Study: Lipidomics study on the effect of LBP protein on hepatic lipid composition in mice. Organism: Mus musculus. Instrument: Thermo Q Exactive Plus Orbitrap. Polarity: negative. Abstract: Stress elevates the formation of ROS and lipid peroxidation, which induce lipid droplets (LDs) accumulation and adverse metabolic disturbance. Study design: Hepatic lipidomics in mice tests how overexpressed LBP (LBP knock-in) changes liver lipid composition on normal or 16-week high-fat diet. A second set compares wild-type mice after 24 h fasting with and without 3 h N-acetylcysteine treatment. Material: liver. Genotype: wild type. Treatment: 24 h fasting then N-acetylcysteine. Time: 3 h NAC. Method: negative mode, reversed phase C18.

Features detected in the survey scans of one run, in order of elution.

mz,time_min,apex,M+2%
504.1504,2.97,9.5e4,-
635.5074,3.00,5.8e5,-
517.3187,3.00,4.9e5,-
412.1926,3.00,4.3e5,-
661.5236,3.00,1.6e5,-
413.2716,3.00,1.5e5,-
634.5110,3.00,1.5e5,-
1119.5834,3.00,1.2e5,-
516.3234,3.00,9.6e4,-
596.2790,3.00,9.1e4,-
428.2709,3.00,6.8e4,-
616.2852,3.02,8.3e5,-
454.2032,3.02,6.6e5,-
684.2724,3.02,4.1e5,-
678.2555,3.02,4.1e5,-
543.3350,3.02,2.2e5,-
427.2001,3.02,2.0e5,-
507.1493,3.02,1.5e5,-
731.3941,3.02,1.3e5,-
542.3368,3.02,1.1e5,-
625.2337,3.02,1.0e5,-
809.4382,3.02,9.7e4,-
501.1530,3.02,6.9e4,-
392.3172,3.04,3.4e5,-
398.1764,3.04,1.8e5,-
375.2750,3.04,1.6e5,-
611.3741,3.04,1.4e5,-
301.2267,3.04,1.3e5,-
574.3136,3.04,1.2e5,-
743.5651,3.04,1.1e5,-
784.4800,3.04,1.0e5,-
470.1980,3.04,1.0e5,-
428.2903,3.04,9.9e4,-
660.5285,3.04,8.2e4,-
412.2890,3.07,5.5e5,-
391.2619,3.07,4.9e5,31
401.2908,3.07,2.7e5,-
746.2432,3.07,2.1e5,-
481.1135,3.07,1.7e5,-
494.1608,3.07,1.6e5,-
